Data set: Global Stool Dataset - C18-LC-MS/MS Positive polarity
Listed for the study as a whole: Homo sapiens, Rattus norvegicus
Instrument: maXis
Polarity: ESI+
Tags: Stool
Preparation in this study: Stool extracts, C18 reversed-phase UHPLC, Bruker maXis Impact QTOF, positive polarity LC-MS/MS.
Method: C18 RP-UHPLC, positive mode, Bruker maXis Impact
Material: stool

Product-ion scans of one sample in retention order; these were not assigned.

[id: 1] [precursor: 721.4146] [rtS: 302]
133.0854 (72%)
137.0583 (8%)
155.0698 (10%)
177.1115 (32%)
243.1211 (8%)
261.1292 (9%)
287.1466 (9%)
305.1564 (11%)
331.1732 (7%)
349.1829 (11%)
393.2080 (10%)
437.2346 (13%)
481.2616 (12%)
525.2852 (15%)
718.3807 (100%)
718.8828 (64%)
719.3839 (47%)
719.8859 (17%)

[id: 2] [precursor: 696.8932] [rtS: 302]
111.0439 (12%)
113.0592 (9%)
131.0690 (8%)
133.0856 (100%)
137.0588 (12%)
155.0697 (17%)
175.0959 (10%)
177.1114 (51%)
195.1217 (8%)
199.0957 (17%)
221.1366 (8%)
239.1487 (8%)
243.1219 (11%)
283.1751 (8%)
287.1481 (9%)
331.1731 (9%)
375.2001 (9%)
437.2341 (8%)

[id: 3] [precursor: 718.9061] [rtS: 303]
133.0855 (100%)
155.0702 (15%)
177.1116 (40%)
217.1047 (11%)
243.1212 (13%)
261.1309 (17%)
283.1728 (14%)
287.1473 (14%)
305.1545 (18%)
331.1747 (12%)
349.1813 (20%)
375.1997 (12%)
393.2085 (29%)
437.2342 (24%)
481.2600 (34%)
525.2867 (30%)
569.3119 (26%)
613.3403 (13%)

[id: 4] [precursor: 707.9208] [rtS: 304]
111.0432 (15%)
133.0854 (100%)
137.0590 (12%)
155.0692 (13%)
177.1116 (44%)
217.1031 (14%)
243.1201 (16%)
261.1294 (17%)
283.1729 (12%)
287.1469 (14%)
305.1557 (27%)
331.1733 (13%)
349.1827 (24%)
393.2094 (27%)
437.2353 (37%)
481.2601 (43%)
525.2869 (35%)
569.3118 (20%)

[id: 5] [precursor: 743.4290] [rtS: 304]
111.0440 (10%)
133.0856 (100%)
155.0698 (15%)
177.1115 (64%)
221.1388 (13%)
243.1238 (10%)
287.1483 (18%)
305.1576 (12%)
331.1746 (11%)
349.1823 (11%)
375.1987 (13%)
437.2336 (14%)
481.2600 (11%)
525.2855 (16%)
740.3945 (66%)
740.8965 (51%)
741.3970 (40%)
741.9008 (20%)

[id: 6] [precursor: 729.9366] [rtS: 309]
111.0429 (21%)
131.0699 (13%)
133.0857 (100%)
137.0606 (19%)
155.0711 (20%)
177.1125 (43%)
180.1010 (16%)
221.1382 (18%)
261.1325 (15%)
287.1501 (14%)
305.1581 (32%)
349.1821 (24%)
393.2096 (27%)
437.2370 (30%)
481.2626 (52%)
525.2874 (28%)
569.3155 (37%)
613.3414 (21%)

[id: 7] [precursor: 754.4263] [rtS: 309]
113.0600 (11%)
133.0856 (100%)
155.0687 (15%)
175.0960 (11%)
177.1115 (62%)
243.1227 (11%)
261.1309 (16%)
305.1577 (30%)
331.1733 (17%)
349.1821 (34%)
393.2100 (33%)
437.2350 (39%)
438.2395 (12%)
481.2618 (49%)
482.2643 (11%)
525.2859 (39%)
569.3142 (31%)
613.3416 (14%)

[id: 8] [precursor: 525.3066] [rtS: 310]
111.0445 (22%)
113.0598 (21%)
131.0696 (18%)
133.0856 (100%)
137.0594 (23%)
155.0698 (19%)
166.0848 (15%)
177.1118 (45%)
180.1026 (18%)
199.0954 (18%)
233.0704 (22%)
287.1472 (16%)
305.1574 (17%)
321.1193 (19%)
349.1809 (25%)
393.2093 (30%)
437.2346 (35%)
481.2628 (21%)

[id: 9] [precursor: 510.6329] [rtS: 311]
91.0466 (8%)
95.0485 (8%)
99.0427 (9%)
111.0433 (24%)
113.0597 (9%)
133.0853 (100%)
134.0895 (9%)
137.0594 (18%)
155.0700 (20%)
157.0840 (7%)
175.0954 (8%)
177.1119 (31%)
180.1026 (11%)
199.0957 (10%)
243.1214 (9%)
393.2040 (7%)
437.2328 (8%)
481.2587 (9%)

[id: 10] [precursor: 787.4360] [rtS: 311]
133.0856 (18%)
137.0585 (2%)
177.1108 (10%)
305.1568 (5%)
349.1805 (5%)
393.2075 (6%)
419.2264 (3%)
437.2358 (6%)
481.2621 (7%)
525.2868 (7%)
569.3130 (5%)
570.3182 (2%)
613.3370 (3%)
784.4205 (20%)
784.9225 (19%)
785.4222 (12%)
785.9274 (5%)
787.4302 (100%)

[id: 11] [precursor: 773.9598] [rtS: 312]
131.0695 (10%)
133.0854 (100%)
155.0696 (12%)
175.0956 (10%)
177.1114 (62%)
221.1373 (15%)
261.1293 (10%)
287.1481 (11%)
305.1577 (23%)
327.2013 (10%)
349.1808 (20%)
375.1981 (12%)
393.2085 (18%)
437.2349 (32%)
481.2602 (35%)
525.2845 (30%)
569.3107 (24%)
613.3383 (13%)

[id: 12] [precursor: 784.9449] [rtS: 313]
111.0431 (10%)
113.0592 (13%)
131.0693 (12%)
133.0848 (100%)
155.0699 (18%)
175.0968 (11%)
177.1115 (56%)
199.0950 (11%)
221.1369 (16%)
243.1225 (16%)
287.1478 (11%)
393.2083 (12%)
419.2268 (10%)
437.2325 (16%)
463.2493 (10%)
481.2594 (19%)
525.2862 (20%)
569.3090 (21%)

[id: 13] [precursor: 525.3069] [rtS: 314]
91.0466 (10%)
95.0475 (10%)
99.0429 (11%)
102.0669 (7%)
111.0433 (25%)
113.0584 (13%)
124.0788 (6%)
133.0852 (100%)
137.0590 (24%)
155.0698 (21%)
175.0951 (9%)
177.1105 (61%)
180.1005 (11%)
195.1200 (9%)
199.0947 (11%)
243.1216 (8%)
349.1818 (8%)
481.2632 (10%)

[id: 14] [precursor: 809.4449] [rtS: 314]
133.0848 (26%)
155.0690 (4%)
177.1111 (13%)
261.1292 (4%)
305.1568 (4%)
349.1816 (6%)
393.2075 (5%)
437.2349 (7%)
481.2577 (7%)
482.2653 (3%)
525.2850 (8%)
569.3110 (8%)
613.3361 (5%)
806.4323 (16%)
806.9349 (19%)
807.4324 (10%)
807.9363 (5%)
809.4406 (100%)

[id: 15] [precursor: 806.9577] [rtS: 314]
131.0695 (14%)
133.0848 (100%)
155.0695 (19%)
175.0964 (13%)
177.1107 (68%)
199.0941 (13%)
261.1297 (15%)
305.1570 (18%)
331.1733 (19%)
349.1820 (25%)
393.2074 (24%)
437.2339 (26%)
481.2593 (35%)
525.2853 (40%)
569.3129 (33%)
570.3180 (11%)
613.3359 (23%)
657.3588 (16%)

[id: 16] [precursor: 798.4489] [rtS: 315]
133.0848 (100%)
137.0581 (11%)
175.0952 (23%)
177.1109 (52%)
180.1004 (10%)
217.1038 (12%)
221.1366 (11%)
261.1301 (14%)
305.1547 (16%)
331.1740 (10%)
349.1821 (17%)
393.2078 (25%)
437.2335 (31%)
481.2609 (30%)
525.2861 (26%)
569.3094 (30%)
570.3157 (9%)
613.3388 (15%)

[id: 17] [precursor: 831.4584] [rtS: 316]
133.0851 (22%)
177.1107 (14%)
180.1006 (6%)
287.1469 (4%)
305.1554 (4%)
349.1811 (6%)
393.2090 (7%)
437.2321 (8%)
481.2591 (7%)
525.2854 (11%)
569.3129 (7%)
613.3353 (5%)
657.3613 (4%)
828.4434 (18%)
828.9474 (16%)
829.4489 (8%)
829.9490 (6%)
831.4552 (100%)

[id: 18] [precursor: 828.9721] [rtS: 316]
133.0849 (100%)
155.0694 (15%)
175.0967 (10%)
177.1113 (51%)
180.1002 (19%)
221.1363 (19%)
261.1300 (11%)
265.1626 (11%)
305.1544 (13%)
331.1722 (15%)
349.1805 (21%)
393.2091 (26%)
437.2334 (25%)
481.2598 (34%)
525.2876 (36%)
569.3098 (31%)
613.3373 (18%)
657.3651 (15%)

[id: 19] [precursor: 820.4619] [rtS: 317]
133.0847 (100%)
144.0746 (12%)
155.0690 (11%)
175.0958 (16%)
177.1120 (52%)
221.1361 (21%)
261.1286 (18%)
305.1559 (19%)
349.1819 (17%)
393.2068 (21%)
419.2253 (11%)
437.2319 (24%)
481.2594 (31%)
525.2841 (32%)
526.2826 (14%)
569.3110 (20%)
613.3348 (23%)
657.3589 (10%)

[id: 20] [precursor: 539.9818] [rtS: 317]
91.0447 (8%)
95.0495 (7%)
99.0435 (7%)
102.0668 (10%)
111.0435 (16%)
113.0585 (10%)
131.0703 (8%)
133.0849 (100%)
137.0590 (23%)
155.0691 (17%)
175.0950 (7%)
177.1108 (43%)
178.1135 (9%)
180.1002 (10%)
195.1211 (12%)
239.1455 (7%)
331.1739 (8%)
525.2832 (11%)

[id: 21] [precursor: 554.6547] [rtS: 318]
91.0459 (9%)
99.0437 (7%)
111.0421 (18%)
113.0593 (9%)
131.0694 (7%)
133.0847 (100%)
134.0887 (7%)
137.0581 (18%)
155.0700 (14%)
175.0956 (8%)
177.1108 (30%)
180.0992 (10%)
199.0944 (9%)
221.1381 (8%)
261.1289 (7%)
437.2355 (8%)
481.2553 (12%)
525.2839 (9%)

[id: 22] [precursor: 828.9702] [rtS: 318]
131.0699 (11%)
133.0850 (100%)
144.0753 (10%)
155.0681 (14%)
177.1111 (53%)
180.1009 (14%)
199.0946 (10%)
265.1634 (10%)
287.1459 (10%)
305.1565 (10%)
349.1809 (12%)
375.1991 (11%)
393.2063 (13%)
437.2321 (14%)
481.2593 (13%)
525.2867 (12%)
569.3093 (18%)
613.3350 (13%)

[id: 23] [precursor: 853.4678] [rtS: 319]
133.0849 (25%)
177.1100 (14%)
180.0997 (4%)
221.1365 (4%)
287.1447 (4%)
349.1803 (8%)
393.2068 (6%)
437.2297 (7%)
481.2587 (5%)
482.2651 (4%)
525.2830 (9%)
569.3090 (8%)
613.3359 (9%)
850.4567 (11%)
850.9599 (15%)
851.4568 (6%)
851.9604 (4%)
853.4648 (100%)

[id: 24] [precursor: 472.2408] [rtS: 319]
124.0749 (5%)
138.0903 (2%)
168.0643 (6%)
180.1008 (100%)
181.1034 (10%)
182.1044 (2%)
303.1683 (14%)
304.1718 (4%)
347.1579 (21%)
348.1602 (5%)

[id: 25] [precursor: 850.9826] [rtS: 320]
133.0858 (100%)
155.0685 (12%)
175.0948 (15%)
177.1109 (64%)
199.0961 (14%)
221.1367 (13%)
327.1986 (12%)
331.1704 (16%)
349.1778 (16%)
375.1962 (16%)
393.2090 (16%)
437.2330 (26%)
463.2483 (15%)
481.2612 (26%)
525.2849 (24%)
569.3103 (27%)
613.3356 (23%)
657.3622 (14%)

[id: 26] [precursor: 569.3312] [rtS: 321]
111.0429 (12%)
113.0591 (13%)
131.0692 (10%)
133.0849 (100%)
134.0878 (9%)
137.0594 (20%)
155.0690 (15%)
175.0940 (11%)
177.1104 (31%)
180.0997 (17%)
199.0942 (8%)
283.1727 (9%)
327.1974 (9%)
331.1713 (7%)
349.1792 (7%)
393.2050 (8%)
437.2302 (13%)
525.2878 (11%)

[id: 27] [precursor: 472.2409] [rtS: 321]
124.0749 (6%)
166.0849 (6%)
167.0901 (2%)
168.0640 (8%)
168.0994 (3%)
179.0263 (3%)
180.1009 (100%)
181.1030 (11%)
303.1683 (15%)
304.1704 (3%)
347.1576 (17%)
348.1600 (3%)

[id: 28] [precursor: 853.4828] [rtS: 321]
113.0578 (9%)
133.0849 (100%)
134.0883 (9%)
155.0679 (16%)
175.0959 (15%)
177.1107 (46%)
199.0925 (9%)
221.1365 (11%)
243.1219 (11%)
283.1725 (14%)
287.1442 (9%)
375.1976 (9%)
419.2231 (12%)
437.2332 (13%)
525.2853 (12%)
569.3112 (12%)
850.4564 (12%)
850.9599 (19%)

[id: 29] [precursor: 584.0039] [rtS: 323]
91.0462 (8%)
111.0417 (14%)
133.0845 (100%)
134.0902 (12%)
137.0592 (22%)
155.0681 (19%)
175.0946 (10%)
177.1108 (53%)
180.0992 (15%)
239.1463 (9%)
305.1544 (10%)
313.1036 (10%)
349.1785 (8%)
393.2044 (9%)
437.2321 (16%)
481.2595 (12%)
525.2831 (9%)
569.3101 (11%)

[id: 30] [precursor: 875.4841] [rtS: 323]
131.0694 (8%)
133.0848 (77%)
137.0586 (10%)
175.0937 (12%)
177.1105 (36%)
180.1017 (8%)
221.1370 (13%)
371.2247 (7%)
437.2311 (9%)
481.2556 (9%)
507.2719 (8%)
525.2823 (12%)
569.3084 (8%)
657.3588 (13%)
872.4635 (14%)
872.9765 (12%)
873.4713 (9%)
875.4744 (100%)

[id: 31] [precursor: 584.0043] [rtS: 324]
99.0428 (14%)
111.0425 (36%)
113.0577 (21%)
124.0795 (10%)
131.0672 (12%)
133.0836 (100%)
134.0890 (20%)
137.0573 (21%)
155.0688 (13%)
166.0832 (12%)
177.1098 (55%)
180.1004 (30%)
195.1204 (11%)
283.1738 (13%)
393.2032 (12%)
437.2257 (11%)
525.2744 (12%)
569.3063 (10%)

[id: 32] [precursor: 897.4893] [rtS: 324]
133.0838 (65%)
137.0588 (8%)
175.0941 (11%)
177.1096 (53%)
221.1346 (9%)
265.1624 (9%)
393.2033 (10%)
437.2296 (8%)
463.2437 (8%)
525.2830 (11%)
569.3062 (9%)
613.3336 (11%)
657.3549 (9%)
894.4737 (12%)
894.9767 (18%)
895.4797 (11%)
895.9868 (10%)
897.4843 (100%)

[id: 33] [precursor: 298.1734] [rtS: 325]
122.0942 (19%)
124.0744 (16%)
126.0889 (39%)
152.0688 (29%)
160.0737 (22%)
166.0840 (86%)
178.0840 (27%)
180.0994 (39%)
211.1199 (27%)
212.1259 (34%)
213.1338 (24%)
225.1351 (30%)
226.1395 (23%)
270.1334 (20%)
271.1412 (21%)
272.1461 (33%)
285.1546 (100%)
286.1587 (24%)

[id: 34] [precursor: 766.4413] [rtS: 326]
131.0685 (10%)
133.0837 (100%)
134.0879 (10%)
137.0564 (9%)
177.1091 (60%)
178.1131 (8%)
180.0985 (11%)
221.1372 (11%)
239.1442 (9%)
283.1702 (22%)
327.1967 (12%)
371.2210 (14%)
393.2027 (10%)
415.2464 (10%)
437.2318 (10%)
481.2552 (11%)
570.3097 (7%)
613.3313 (9%)

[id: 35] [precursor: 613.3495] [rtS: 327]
111.0425 (28%)
133.0831 (100%)
135.0751 (16%)
137.0571 (14%)
155.0672 (18%)
155.0944 (14%)
157.0818 (16%)
177.1087 (43%)
180.0995 (48%)
195.1174 (13%)
221.1349 (15%)
303.1643 (14%)
345.1756 (13%)
437.2273 (19%)
469.2364 (14%)
481.2518 (17%)
525.2795 (26%)
569.3007 (25%)

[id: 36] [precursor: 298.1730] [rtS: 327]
126.0894 (38%)
152.0692 (25%)
166.0837 (100%)
178.0836 (34%)
180.0975 (36%)
198.1129 (22%)
199.1157 (20%)
211.1184 (43%)
212.1257 (71%)
213.1335 (32%)
225.1357 (39%)
226.1440 (29%)
227.1494 (30%)
257.1259 (18%)
271.1385 (19%)
272.1456 (61%)
285.1555 (88%)
286.1588 (41%)

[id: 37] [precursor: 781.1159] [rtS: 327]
113.0574 (12%)
131.0678 (12%)
133.0840 (100%)
137.0565 (12%)
175.0949 (12%)
177.1096 (57%)
180.0978 (10%)
221.1353 (15%)
239.1455 (15%)
283.1713 (13%)
327.1963 (21%)
371.2212 (11%)
393.2048 (9%)
415.2463 (13%)
459.2740 (8%)
481.2512 (7%)
525.2812 (11%)
613.3326 (8%)

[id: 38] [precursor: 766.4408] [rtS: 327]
117.0900 (14%)
133.0837 (100%)
134.0863 (20%)
175.0934 (11%)
177.1089 (68%)
178.1103 (14%)
180.0983 (18%)
239.1459 (11%)
283.1690 (12%)
327.1966 (17%)
349.1880 (10%)
371.2219 (15%)
393.2066 (10%)
415.2518 (10%)
437.2279 (11%)
481.2588 (16%)
507.2762 (11%)
525.2771 (17%)

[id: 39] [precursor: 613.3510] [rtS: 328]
91.0458 (18%)
102.0666 (13%)
111.0421 (11%)
113.0563 (18%)
129.0994 (12%)
133.0834 (100%)
134.0858 (11%)
137.0575 (16%)
155.0675 (23%)
177.1093 (55%)
180.0983 (83%)
181.1030 (17%)
308.1919 (15%)
393.2018 (11%)
470.2570 (15%)
481.2516 (13%)
525.2802 (12%)
593.3247 (12%)

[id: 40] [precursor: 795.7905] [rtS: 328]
133.0840 (100%)
134.0877 (11%)
175.0931 (13%)
177.1091 (56%)
180.0970 (14%)
195.1205 (9%)
221.1334 (14%)
265.1614 (13%)
283.1714 (11%)
327.1959 (14%)
349.1771 (11%)
371.2217 (12%)
415.2474 (13%)
459.2728 (11%)
481.2517 (10%)
525.2786 (11%)
569.2990 (10%)
793.3994 (9%)

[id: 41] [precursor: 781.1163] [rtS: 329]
131.0673 (17%)
133.0835 (100%)
134.0885 (12%)
166.0834 (9%)
175.0938 (11%)
177.1089 (41%)
180.1000 (18%)
195.1191 (8%)
199.0910 (7%)
219.1216 (9%)
221.1357 (10%)
239.1443 (11%)
283.1701 (13%)
327.1982 (10%)
331.1678 (9%)
349.1806 (8%)
415.2485 (8%)
437.2269 (8%)

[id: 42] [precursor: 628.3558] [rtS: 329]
133.0839 (36%)
155.0683 (8%)
177.1091 (20%)
180.0987 (28%)
301.1495 (10%)
302.1513 (13%)
329.1436 (14%)
343.1600 (23%)
344.1673 (44%)
345.1688 (15%)
437.2257 (11%)
468.2418 (100%)
469.2452 (56%)
470.2477 (9%)
525.2789 (13%)
593.3246 (62%)
594.3275 (52%)
595.3292 (17%)

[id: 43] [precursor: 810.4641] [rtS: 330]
131.0685 (14%)
133.0837 (100%)
175.0929 (13%)
177.1090 (60%)
178.1101 (10%)
180.0974 (9%)
221.1332 (20%)
239.1448 (11%)
283.1690 (13%)
327.1952 (17%)
371.2193 (10%)
415.2469 (12%)
437.2283 (11%)
459.2727 (9%)
481.2518 (9%)
507.2711 (11%)
525.2771 (14%)
569.3043 (9%)

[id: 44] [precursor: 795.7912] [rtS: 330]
113.0566 (9%)
133.0833 (100%)
134.0843 (11%)
137.0576 (13%)
155.0683 (11%)
175.0925 (14%)
177.1096 (64%)
180.0955 (12%)
221.1355 (18%)
225.1070 (8%)
239.1464 (10%)
283.1682 (12%)
287.1453 (8%)
313.1593 (9%)
371.2212 (8%)
415.2470 (11%)
481.2516 (11%)
569.3060 (9%)

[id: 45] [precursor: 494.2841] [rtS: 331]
133.0827 (2%)
180.0980 (3%)
396.3185 (51%)
397.3210 (17%)
398.3287 (3%)
414.3297 (100%)
415.3324 (34%)
416.3369 (4%)
494.2847 (11%)

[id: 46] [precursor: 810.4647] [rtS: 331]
113.0566 (8%)
133.0838 (100%)
134.0864 (11%)
155.0647 (10%)
175.0941 (20%)
177.1077 (68%)
178.1122 (9%)
199.0926 (10%)
217.1149 (15%)
221.1343 (15%)
239.1453 (16%)
265.1576 (16%)
283.1700 (14%)
327.1957 (15%)
349.1768 (9%)
371.2159 (9%)
415.2490 (9%)
481.2527 (17%)

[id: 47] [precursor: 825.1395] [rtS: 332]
115.0711 (9%)
131.0677 (8%)
133.0837 (100%)
137.0584 (9%)
175.0924 (9%)
177.1083 (58%)
180.0956 (9%)
221.1343 (12%)
239.1440 (9%)
283.1697 (13%)
327.1956 (13%)
371.2210 (10%)
393.2016 (17%)
415.2444 (17%)
437.2284 (10%)
459.2685 (8%)
481.2533 (11%)
525.2787 (11%)

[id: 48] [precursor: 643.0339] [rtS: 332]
124.0755 (29%)
131.0693 (30%)
133.0841 (100%)
155.0961 (30%)
166.0815 (25%)
168.1019 (25%)
177.1094 (96%)
180.0992 (78%)
277.1523 (25%)
293.1415 (24%)
295.1572 (44%)
303.1643 (25%)
305.1263 (23%)
393.2006 (40%)
468.2375 (28%)
517.2043 (40%)
525.2841 (29%)
569.3022 (27%)

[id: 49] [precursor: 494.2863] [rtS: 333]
168.1016 (2%)
180.1006 (5%)
181.0977 (2%)
261.1122 (2%)
396.3204 (51%)
397.3224 (19%)
414.3305 (100%)
415.3323 (32%)
416.3369 (3%)
494.2857 (15%)

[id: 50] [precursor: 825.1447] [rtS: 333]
113.0585 (16%)
131.0669 (14%)
133.0838 (100%)
134.0869 (18%)
175.0921 (17%)
177.1096 (86%)
180.0975 (22%)
221.1360 (10%)
239.1460 (20%)
243.1209 (10%)
283.1693 (26%)
305.1535 (9%)
327.1953 (13%)
371.2214 (15%)
393.2033 (14%)
415.2482 (12%)
481.2561 (12%)
525.2802 (14%)

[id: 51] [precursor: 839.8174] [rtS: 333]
99.0416 (8%)
131.0685 (11%)
133.0840 (100%)
134.0869 (10%)
155.0673 (10%)
175.0943 (16%)
177.1093 (66%)
180.0990 (11%)
221.1352 (13%)
239.1451 (12%)
283.1709 (14%)
327.1959 (15%)
371.2206 (16%)
393.2058 (11%)
415.2474 (20%)
481.2557 (12%)
503.2989 (11%)
525.2786 (13%)

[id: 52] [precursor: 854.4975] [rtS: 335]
131.0700 (9%)
133.0844 (100%)
137.0585 (11%)
175.0962 (12%)
177.1095 (66%)
178.1172 (10%)
180.0993 (16%)
221.1379 (9%)
239.1472 (12%)
283.1719 (10%)
327.1981 (9%)
349.1803 (9%)
371.2256 (12%)
393.2056 (13%)
415.2549 (14%)
437.2326 (19%)
481.2602 (17%)
525.2825 (9%)

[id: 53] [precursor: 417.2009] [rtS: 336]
126.0902 (7%)
160.0750 (4%)
176.1045 (4%)
180.1009 (19%)
193.1075 (4%)
204.1003 (7%)
218.0806 (6%)
219.0868 (5%)
220.0945 (5%)
221.1040 (5%)
232.0960 (37%)
233.0982 (5%)
264.1220 (5%)
274.1052 (8%)
292.1168 (100%)
293.1195 (20%)
295.1431 (8%)
417.2004 (7%)

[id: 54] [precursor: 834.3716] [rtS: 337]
180.1014 (100%)
181.1045 (12%)
303.1689 (10%)
304.1701 (2%)
305.1839 (11%)
306.1856 (3%)
530.1925 (20%)
531.1950 (6%)

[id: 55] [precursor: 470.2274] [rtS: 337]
138.0517 (3%)
166.0854 (5%)
168.1016 (5%)
180.1018 (11%)
181.1054 (2%)
213.1006 (2%)
266.1194 (2%)
267.1144 (2%)
284.1237 (2%)
285.1230 (2%)
285.1494 (3%)
287.1335 (3%)
317.1465 (3%)
318.1539 (3%)
345.1428 (100%)
346.1456 (24%)
347.1570 (4%)
468.2191 (2%)

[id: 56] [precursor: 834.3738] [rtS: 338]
180.1020 (100%)
181.1045 (11%)
303.1693 (5%)
305.1847 (12%)
530.1952 (19%)
531.1974 (5%)

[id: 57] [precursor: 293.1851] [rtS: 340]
123.0515 (80%)
133.0752 (47%)
139.0382 (54%)
141.0706 (49%)
147.0443 (53%)
149.0686 (47%)
157.0953 (49%)
164.0660 (49%)
168.1022 (100%)
169.1134 (47%)
173.0653 (70%)
177.0867 (59%)
184.0713 (60%)
191.0866 (49%)
213.1012 (51%)
215.0859 (49%)
215.1384 (83%)
256.0818 (56%)

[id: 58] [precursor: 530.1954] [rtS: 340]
108.0775 (27%)
137.0573 (34%)
166.0858 (47%)
167.0876 (39%)
168.1021 (38%)
180.1010 (100%)
206.1210 (27%)
237.1011 (26%)
237.1409 (26%)
295.1450 (27%)
309.1331 (28%)
310.1341 (46%)
389.1480 (35%)
405.1112 (48%)
406.1710 (61%)
470.2582 (29%)
513.2173 (29%)
530.1936 (37%)

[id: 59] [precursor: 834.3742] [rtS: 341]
180.1022 (100%)
181.1049 (9%)
305.1858 (10%)
306.1888 (2%)
530.1954 (14%)
531.1975 (5%)

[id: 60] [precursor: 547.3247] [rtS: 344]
126.0912 (3%)
180.1016 (5%)
225.1364 (8%)
255.1459 (3%)
271.1416 (9%)
272.1498 (28%)
273.1548 (7%)
283.1431 (5%)
297.1581 (33%)
298.1658 (100%)
299.1698 (33%)
300.1721 (3%)
420.2240 (3%)
421.2286 (3%)
422.2419 (68%)
423.2448 (26%)
424.2527 (5%)
547.3248 (57%)

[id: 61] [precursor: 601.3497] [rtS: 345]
102.0659 (27%)
124.0784 (28%)
133.0847 (67%)
155.0991 (28%)
156.0757 (23%)
166.0886 (24%)
168.0992 (34%)
177.1105 (38%)
180.1001 (100%)
207.1115 (25%)
295.1435 (31%)
298.1162 (92%)
313.1551 (38%)
329.1777 (29%)
331.1678 (22%)
333.1329 (25%)
437.2315 (27%)
599.3121 (28%)

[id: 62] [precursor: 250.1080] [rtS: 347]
90.9542 (5%)
124.0728 (5%)
134.0443 (48%)
135.0447 (5%)
140.0243 (6%)
149.9976 (8%)
165.0224 (11%)
167.0222 (6%)
175.1454 (5%)
176.0700 (6%)
178.0537 (9%)
182.0467 (100%)
183.0473 (16%)
184.0435 (7%)
193.0951 (5%)
194.0461 (9%)
196.1286 (9%)
250.1049 (11%)

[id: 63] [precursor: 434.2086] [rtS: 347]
130.0632 (12%)
136.0729 (11%)
153.0645 (12%)
159.1091 (16%)
168.0986 (14%)
180.0742 (16%)
180.0958 (30%)
206.0792 (11%)
207.0868 (100%)
208.0885 (13%)
212.0660 (21%)
237.0916 (13%)
295.1357 (41%)
382.2993 (17%)
389.1776 (11%)
400.3135 (11%)
414.3180 (12%)
418.3225 (13%)

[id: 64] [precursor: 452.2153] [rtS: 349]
153.0648 (3%)
178.0717 (8%)
179.0782 (6%)
180.0754 (16%)
181.0776 (2%)
190.0589 (13%)
191.0641 (3%)
192.0637 (4%)
206.0770 (10%)
207.0855 (100%)
208.0880 (14%)
235.0903 (43%)
236.0927 (6%)

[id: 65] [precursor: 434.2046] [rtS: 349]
141.0724 (16%)
153.0641 (15%)
163.0755 (19%)
178.0717 (29%)
179.0793 (37%)
179.1109 (27%)
180.0753 (19%)
180.0946 (22%)
181.0980 (15%)
190.0583 (19%)
192.0588 (18%)
206.0764 (20%)
207.0846 (100%)
208.0889 (44%)
209.0915 (15%)
212.0639 (19%)
235.0887 (38%)
382.3002 (15%)

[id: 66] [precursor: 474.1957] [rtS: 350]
141.0482 (15%)
178.0707 (18%)
179.0789 (25%)
207.0846 (100%)
208.0883 (17%)
229.0636 (15%)
271.1232 (24%)
285.1268 (20%)
300.1373 (97%)
301.1396 (18%)
317.1262 (10%)
328.1404 (50%)
329.1445 (14%)
346.1404 (23%)
374.1440 (13%)
417.1767 (11%)
446.1902 (18%)
474.1946 (38%)

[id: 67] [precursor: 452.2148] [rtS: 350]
153.0645 (4%)
178.0713 (10%)
179.0782 (8%)
180.0752 (20%)
181.0773 (2%)
190.0587 (15%)
191.0642 (4%)
192.0641 (4%)
200.1208 (2%)
205.0689 (2%)
206.0766 (12%)
207.0854 (100%)
208.0875 (15%)
235.0902 (45%)
236.0920 (5%)

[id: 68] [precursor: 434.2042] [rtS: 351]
140.0495 (9%)
147.1121 (7%)
154.1164 (8%)
178.0693 (18%)
179.0785 (22%)
179.1111 (8%)
180.0744 (17%)
180.0944 (22%)
187.0820 (7%)
190.0605 (18%)
191.0591 (9%)
192.0648 (10%)
207.0834 (100%)
208.0883 (14%)
212.0625 (9%)
235.0884 (23%)
275.1675 (7%)
311.1496 (7%)

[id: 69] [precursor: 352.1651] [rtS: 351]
140.0478 (10%)
147.1104 (9%)
152.0598 (11%)
153.0635 (13%)
159.1118 (11%)
163.0468 (15%)
178.0713 (11%)
179.0765 (10%)
180.0742 (48%)
181.0769 (11%)
181.0998 (10%)
189.0494 (13%)
190.0576 (33%)
205.0681 (10%)
206.0743 (27%)
207.0844 (100%)
213.1546 (10%)
235.0874 (10%)

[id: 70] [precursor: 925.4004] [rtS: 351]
141.0468 (3%)
207.0836 (3%)
300.1360 (10%)
301.1396 (2%)
328.1404 (10%)
346.1402 (3%)
374.1444 (4%)
417.1763 (2%)
428.1775 (3%)
434.2036 (2%)
446.1873 (11%)
447.1942 (3%)
456.1831 (9%)
474.1942 (100%)
475.1968 (26%)
476.1958 (5%)

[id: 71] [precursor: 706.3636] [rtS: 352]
133.0827 (5%)
180.0965 (19%)
235.0895 (4%)
271.1007 (3%)
289.1120 (7%)
303.1626 (3%)
305.1800 (4%)
343.1563 (4%)
404.2070 (9%)
405.2091 (4%)
439.1783 (5%)
456.2002 (5%)
469.2360 (3%)
581.2803 (21%)
582.2861 (6%)
583.2903 (4%)
704.3470 (4%)
706.3620 (100%)

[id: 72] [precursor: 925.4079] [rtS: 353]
120.0763 (4%)
133.0818 (7%)
141.0498 (9%)
235.0921 (5%)
300.1387 (14%)
301.1417 (4%)
328.1439 (10%)
329.1450 (5%)
346.1451 (5%)
374.1479 (5%)
446.1893 (18%)
447.1983 (4%)
456.1921 (10%)
457.1942 (4%)
474.1989 (100%)
475.2029 (32%)
475.2745 (5%)
476.2047 (6%)

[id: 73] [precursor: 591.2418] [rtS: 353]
266.0937 (25%)
267.0972 (5%)
292.1086 (8%)
308.1402 (20%)
309.1429 (4%)
310.1544 (3%)
378.1441 (6%)
396.1543 (13%)
397.1579 (3%)
414.1638 (4%)
438.2012 (12%)
439.2023 (3%)
456.2117 (100%)
457.2147 (25%)
458.2159 (4%)
482.1897 (9%)
483.1940 (3%)
591.2412 (4%)

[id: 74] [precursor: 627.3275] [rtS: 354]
102.0664 (23%)
166.0835 (20%)
180.0981 (100%)
181.1018 (24%)
204.0616 (17%)
273.1564 (23%)
301.1534 (18%)
303.1642 (41%)
305.1808 (18%)
325.1476 (21%)
327.1242 (25%)
328.1301 (17%)
329.1449 (31%)
377.1640 (41%)
400.1505 (19%)
466.2209 (26%)
502.2449 (31%)
503.2303 (24%)
